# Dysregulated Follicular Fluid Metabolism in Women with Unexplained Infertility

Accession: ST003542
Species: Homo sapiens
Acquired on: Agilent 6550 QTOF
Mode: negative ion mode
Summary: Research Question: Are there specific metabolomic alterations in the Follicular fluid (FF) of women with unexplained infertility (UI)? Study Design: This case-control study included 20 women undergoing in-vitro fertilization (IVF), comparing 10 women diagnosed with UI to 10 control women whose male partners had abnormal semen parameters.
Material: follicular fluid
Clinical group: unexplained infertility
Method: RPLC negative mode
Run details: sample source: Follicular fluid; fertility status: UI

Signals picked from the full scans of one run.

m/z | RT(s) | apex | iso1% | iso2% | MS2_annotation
512.2922 | 491 | 1.7e5 | 22 | 4 |
969.5613 | 491 | 1.2e4 | 48 | 38 |
546.2877 | 494 | 1.1e4 | 28 | 33 |
586.2374 | 494 | 9.3e3 | 30 | - |
112.9824 | 494 | 6.9e3 | - | - |
478.2872 | 499 | 2.7e5 | 22 | - |
581.2787 | 499 | 2.4e4 | 29 | 33 |
552.2787 | 499 | 2.3e4 | 29 | - |
576.2763 | 499 | 1.2e4 | 32 | - |
253.2118 | 499 | 8.6e3 | - | - |
997.5794 | 499 | 7.9e3 | 48 | - |
538.3080 | 502 | 2.3e5 | 23 | - |
265.1429 | 502 | 9.7e4 | 12 | 5 |
562.3063 | 502 | 1.6e4 | 29 | - |
993.5818 | 502 | 1.2e4 | 54 | - |
586.3053 | 502 | 9.4e3 | 33 | - |
383.2518 | 502 | 9.2e3 | 30 | - |
558.2298 | 502 | 8.1e3 | - | - |
311.1955 | 502 | 7.8e3 | - | - |
534.2287 | 502 | 7.7e3 | - | - |
614.2491 | 502 | 6.5e3 | - | - |
516.2787 | 506 | 5.3e4 | 23 | 30 |
466.2865 | 506 | 5.1e4 | 47 | 12 |
526.3023 | 506 | 4.9e4 | 27 | - |
295.2220 | 506 | 1.4e4 | 22 | - |
612.2519 | 506 | 1.2e4 | - | - |
622.2795 | 506 | 8.6e3 | 34 | 36 |
500.2720 | 509 | 2.9e5 | 25 | - |
476.2721 | 509 | 2.7e5 | 23 | - |
431.3102 | 509 | 7.8e4 | 28 | 6 |
429.2926 | 509 | 8.9e3 | 34 | - |
554.2955 | 512 | 8.7e5 | 29 | 35 |
504.3037 | 512 | 7.4e5 | 25 | - |
578.2952 | 512 | 3.5e5 | 27 | 29 |
297.1479 | 512 | 5.8e4 | 18 | 5 |
995.5982 | 512 | 5.0e4 | 51 | 20 |
395.2521 | 512 | 7.3e3 | 26 | - |
564.3243 | 516 | 1.0e6 | 29 | - |
588.3241 | 516 | 4.1e5 | 28 | - | C27H52NNaO9P-
524.2715 | 516 | 1.3e5 | 27 | - |
